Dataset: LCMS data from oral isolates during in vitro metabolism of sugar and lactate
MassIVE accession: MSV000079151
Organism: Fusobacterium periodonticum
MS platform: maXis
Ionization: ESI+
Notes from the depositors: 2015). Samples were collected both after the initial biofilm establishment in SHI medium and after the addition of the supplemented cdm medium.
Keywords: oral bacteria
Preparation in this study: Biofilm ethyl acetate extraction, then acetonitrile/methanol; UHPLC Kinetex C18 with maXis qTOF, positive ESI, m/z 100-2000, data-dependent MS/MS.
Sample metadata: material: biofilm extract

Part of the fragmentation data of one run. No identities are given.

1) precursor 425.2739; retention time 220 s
129.972 (13) 145.052 (12) 169.133 (33) 173.127 (12) 183.147 (39) 211.078 (18)
211.144 (44) 223.153 (15) 250.902 (13) 310.210 (20) 311.219 (12) 312.189 (17)
315.128 (16) 347.067 (12) 365.384 (12) 368.152 (12) 380.170 (12) 395.011 (12)
400.987 (17) 403.098 (14) 409.243 (13) 425.272 (100)

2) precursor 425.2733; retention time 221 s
112.071 (12) 116.069 (10) 168.164 (11) 169.132 (80) 179.032 (11) 183.149 (29)
194.003 (12) 197.127 (16) 211.145 (40) 212.147 (16) 215.147 (12) 252.892 (12)
256.975 (10) 258.941 (10) 278.097 (12) 310.217 (33) 311.214 (14) 337.157 (13)
346.137 (12) 374.140 (12) 382.194 (11) 425.277 (100)

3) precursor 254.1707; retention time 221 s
115.035 (7) 128.951 (10) 131.002 (9) 133.971 (8) 136.996 (8) 140.914 (6)
153.129 (6) 167.922 (8) 167.971 (7) 168.921 (7) 181.901 (7) 185.925 (7)
191.106 (8) 194.935 (8) 204.984 (6) 208.053 (8) 213.965 (10) 220.985 (11)
236.117 (7) 237.220 (7) 240.193 (7) 254.172 (100)

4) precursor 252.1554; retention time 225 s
132.050 (6) 144.014 (6) 146.991 (7) 149.000 (7) 154.937 (6) 158.012 (5)
165.978 (7) 170.010 (11) 177.977 (7) 186.012 (5) 205.849 (6) 212.945 (5)
213.954 (6) 228.101 (9) 228.943 (8) 230.952 (6) 232.001 (6) 235.244 (6)
247.086 (6) 250.131 (5) 250.180 (5) 252.157 (100)

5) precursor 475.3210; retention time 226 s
171.077 (9) 171.109 (8) 183.149 (8) 193.070 (8) 217.056 (7) 223.951 (11)
283.075 (8) 301.981 (9) 302.166 (18) 303.132 (10) 303.177 (11) 304.046 (8)
307.093 (8) 310.829 (9) 361.121 (8) 434.040 (8) 441.441 (7) 445.065 (7)
457.142 (9) 472.705 (8) 473.281 (8) 475.323 (100)

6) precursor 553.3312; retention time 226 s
137.073 (14) 167.085 (12) 184.108 (16) 210.983 (13) 211.140 (17) 218.040 (12)
220.114 (13) 229.153 (58) 254.899 (13) 263.140 (12) 267.108 (12) 283.071 (12)
309.144 (16) 325.177 (15) 343.191 (18) 431.090 (13) 434.257 (14) 475.544 (14)
491.543 (13) 522.861 (13) 523.735 (14) 553.332 (100)

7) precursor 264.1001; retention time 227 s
104.059 (14) 108.010 (13) 110.076 (18) 124.968 (12) 125.073 (17) 134.024 (14)
152.001 (13) 154.072 (12) 159.012 (12) 160.053 (33) 164.058 (12) 174.056 (12)
174.986 (12) 183.143 (12) 183.998 (12) 184.107 (14) 191.056 (14) 201.138 (22)
245.123 (15) 262.092 (13) 262.131 (12) 264.101 (100)

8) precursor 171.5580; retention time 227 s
91.051 (14) 96.939 (13) 111.081 (10) 116.971 (13) 118.065 (11) 124.007 (10)
124.038 (13) 128.024 (10) 128.953 (11) 129.051 (10) 130.009 (10) 132.002 (12)
142.042 (25) 144.973 (11) 149.027 (15) 150.015 (17) 151.043 (26) 156.022 (11)
157.088 (10) 160.051 (100) 169.055 (48) 169.973 (10)

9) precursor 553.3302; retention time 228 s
98.058 (19) 116.069 (14) 167.085 (15) 184.111 (25) 229.155 (25) 248.145 (14)
287.964 (15) 307.222 (16) 328.202 (16) 343.675 (19) 355.073 (14) 392.078 (14)
401.158 (14) 406.654 (14) 413.428 (16) 440.258 (16) 462.908 (14) 498.171 (15)
547.244 (15) 548.982 (16) 550.330 (16) 553.331 (100)

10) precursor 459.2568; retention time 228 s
98.058 (12) 166.083 (12) 169.131 (18) 188.122 (15) 197.130 (60) 224.130 (12)
235.140 (12) 255.048 (14) 256.028 (11) 263.137 (21) 264.143 (20) 278.147 (11)
294.198 (11) 301.089 (11) 334.051 (12) 337.148 (21) 360.187 (35) 366.919 (11)
379.456 (12) 412.033 (13) 437.036 (11) 459.259 (100)

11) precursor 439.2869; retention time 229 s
123.058 (13) 155.158 (11) 165.031 (13) 167.126 (12) 183.148 (19) 211.143 (29)
229.151 (85) 230.156 (15) 249.985 (14) 255.102 (12) 268.132 (11) 319.091 (12)
326.207 (64) 346.159 (11) 348.095 (10) 349.142 (12) 356.131 (11) 380.449 (11)
396.175 (12) 407.123 (12) 426.655 (11) 439.289 (100)

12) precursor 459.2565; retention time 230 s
126.055 (12) 155.039 (13) 169.131 (44) 170.133 (22) 180.070 (13) 197.128 (53)
243.210 (12) 249.105 (12) 263.137 (59) 264.145 (11) 306.856 (13) 325.077 (15)
337.033 (11) 337.143 (13) 341.248 (12) 360.190 (100) 388.939 (11) 406.072 (15)
447.205 (15) 447.668 (13) 456.193 (13) 459.259 (100)

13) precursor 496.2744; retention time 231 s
115.087 (14) 143.077 (13) 182.957 (14) 183.147 (31) 184.148 (14) 192.992 (18)
231.174 (13) 266.114 (22) 267.117 (24) 268.941 (13) 293.363 (15) 301.165 (14)
328.223 (14) 350.021 (16) 351.203 (100) 352.207 (30) 379.197 (37) 380.201 (13)
418.160 (14) 490.238 (13) 490.732 (13) 496.277 (38)

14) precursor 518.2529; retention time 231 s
103.008 (18) 162.090 (14) 189.089 (16) 203.128 (13) 209.050 (15) 226.115 (13)
249.127 (13) 251.135 (17) 253.120 (16) 296.134 (13) 296.860 (13) 306.104 (46)
336.792 (16) 373.186 (21) 377.103 (20) 394.138 (13) 417.192 (14) 419.191 (27)
459.225 (16) 508.224 (15) 514.891 (16) 518.256 (100)

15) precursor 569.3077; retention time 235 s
195.069 (14) 201.125 (12) 248.160 (13) 249.118 (14) 257.914 (12) 293.156 (12)
323.143 (12) 355.133 (13) 370.860 (14) 371.927 (16) 379.995 (14) 429.196 (13)
477.882 (14) 487.224 (13) 506.225 (12) 522.242 (13) 529.182 (13) 529.736 (13)
538.226 (12) 554.292 (12) 556.745 (12) 569.313 (100)

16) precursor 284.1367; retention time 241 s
125.071 (6) 130.065 (100) 131.066 (9) 132.080 (15) 139.888 (7) 140.917 (8)
150.972 (8) 161.061 (7) 163.936 (7) 167.144 (7) 170.060 (15) 171.143 (7)
176.134 (7) 181.153 (6) 186.936 (7) 202.859 (7) 219.945 (6) 238.048 (7)
244.920 (8) 247.243 (6) 280.939 (7) 284.139 (47)

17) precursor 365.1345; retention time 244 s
105.036 (10) 138.056 (11) 156.072 (13) 195.158 (13) 202.952 (12) 223.876 (11)
252.974 (16) 259.123 (13) 265.078 (12) 288.045 (12) 301.953 (14) 301.988 (13)
329.227 (13) 335.982 (12) 337.245 (14) 338.408 (13) 339.064 (17) 341.380 (17)
347.152 (12) 363.155 (12) 363.215 (11) 365.132 (100)

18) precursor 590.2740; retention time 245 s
131.055 (10) 149.969 (11) 180.102 (13) 183.084 (12) 196.113 (11) 219.102 (11)
235.067 (11) 237.125 (31) 238.119 (12) 249.083 (22) 304.202 (12) 350.208 (13)
351.201 (11) 369.099 (14) 375.146 (14) 378.122 (29) 409.420 (12) 477.191 (46)
514.128 (12) 542.250 (11) 572.154 (11) 590.277 (100)

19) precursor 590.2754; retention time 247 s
154.082 (16) 170.067 (15) 237.123 (16) 255.137 (15) 263.058 (15) 263.082 (15)
297.073 (15) 298.973 (14) 350.197 (20) 378.128 (19) 381.063 (16) 429.389 (15)
430.216 (16) 431.189 (19) 474.208 (14) 477.199 (46) 478.202 (15) 524.856 (14)
555.248 (16) 561.456 (14) 579.753 (17) 590.275 (100)

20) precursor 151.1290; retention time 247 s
90.973 (7) 110.036 (9) 110.977 (7) 114.999 (4) 116.930 (6) 120.082 (13)
121.083 (9) 129.019 (8) 132.003 (12) 134.096 (63) 135.104 (100) 135.137 (6)
136.107 (17) 136.889 (7) 138.131 (6) 139.061 (9) 140.032 (10) 151.129 (47)

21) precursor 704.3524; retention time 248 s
208.976 (14) 326.183 (17) 442.893 (13) 445.477 (14) 479.083 (15) 487.022 (13)
530.263 (15) 535.220 (15) 545.918 (16) 550.881 (13) 581.144 (13) 590.271 (14)
593.757 (15) 612.624 (14) 618.421 (15) 629.707 (13) 633.788 (13) 644.008 (100)
645.008 (15) 684.757 (13) 690.006 (15) 701.829 (18)

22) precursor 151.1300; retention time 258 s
106.062 (3) 107.046 (3) 110.010 (3) 115.957 (5) 118.968 (3) 119.073 (4)
120.081 (6) 120.967 (3) 121.088 (3) 123.078 (4) 128.985 (3) 132.004 (3)
134.096 (19) 135.104 (100) 136.106 (6) 138.091 (4) 149.122 (4) 151.129 (33)

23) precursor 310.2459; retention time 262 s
134.977 (12) 147.042 (10) 171.083 (10) 198.969 (9) 219.075 (10) 236.883 (10)
240.073 (9) 244.117 (9) 247.216 (21) 248.222 (18) 263.111 (9) 265.225 (9)
270.919 (7) 273.178 (8) 275.211 (57) 276.215 (15) 280.712 (11) 290.991 (7)
293.225 (38) 294.219 (15) 304.910 (7) 310.247 (100)

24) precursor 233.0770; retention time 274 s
99.991 (11) 105.030 (8) 107.003 (9) 125.022 (12) 131.007 (10) 143.077 (12)
153.021 (10) 164.949 (10) 168.937 (14) 173.050 (9) 174.008 (11) 181.048 (12)
184.003 (11) 187.969 (8) 191.985 (9) 192.048 (10) 194.000 (11) 210.954 (8)
212.948 (12) 228.955 (11) 231.126 (14) 233.077 (100)

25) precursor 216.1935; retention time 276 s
110.978 (11) 121.864 (6) 128.983 (12) 129.091 (11) 134.919 (10) 136.933 (9)
145.970 (11) 146.996 (13) 149.034 (14) 156.965 (8) 174.993 (11) 177.004 (8)
183.049 (13) 185.990 (8) 188.127 (11) 193.001 (10) 198.184 (100) 199.058 (10)
199.186 (16) 207.090 (6) 212.994 (14) 216.197 (42)

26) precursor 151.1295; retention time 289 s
110.974 (5) 119.073 (4) 120.081 (10) 121.086 (3) 128.989 (4) 132.003 (6)
134.095 (45) 134.125 (3) 134.936 (9) 135.103 (100) 135.976 (4) 136.105 (17)
137.108 (4) 138.091 (3) 139.070 (4) 148.112 (3) 151.133 (17)

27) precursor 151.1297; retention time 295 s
94.065 (3) 95.071 (3) 97.971 (3) 110.009 (4) 110.974 (6) 110.994 (3)
115.055 (4) 118.063 (5) 120.080 (8) 121.083 (5) 132.001 (5) 134.096 (42)
135.063 (3) 135.104 (100) 136.106 (15) 151.129 (22)

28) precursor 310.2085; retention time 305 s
136.934 (8) 140.063 (10) 146.094 (6) 147.982 (7) 182.955 (9) 188.920 (7)
192.087 (7) 199.112 (6) 213.102 (7) 216.099 (9) 225.012 (6) 243.228 (7)
248.898 (7) 250.177 (100) 251.177 (11) 252.908 (8) 258.963 (8) 270.073 (7)
273.095 (6) 275.129 (9) 275.204 (8) 305.140 (8)

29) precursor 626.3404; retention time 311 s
308.972 (8) 310.952 (8) 351.976 (10) 389.886 (9) 413.889 (11) 416.976 (8)
462.232 (10) 475.986 (8) 476.993 (8) 479.018 (9) 516.875 (9) 540.027 (9)
558.001 (11) 581.758 (9) 588.136 (9) 593.282 (9) 612.033 (13) 622.034 (11)
623.031 (100) 624.042 (41) 624.311 (12) 626.348 (28)

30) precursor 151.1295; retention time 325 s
107.100 (3) 116.930 (3) 118.064 (5) 120.079 (19) 134.096 (23) 135.104 (100)
136.108 (15) 149.061 (3) 151.130 (27)
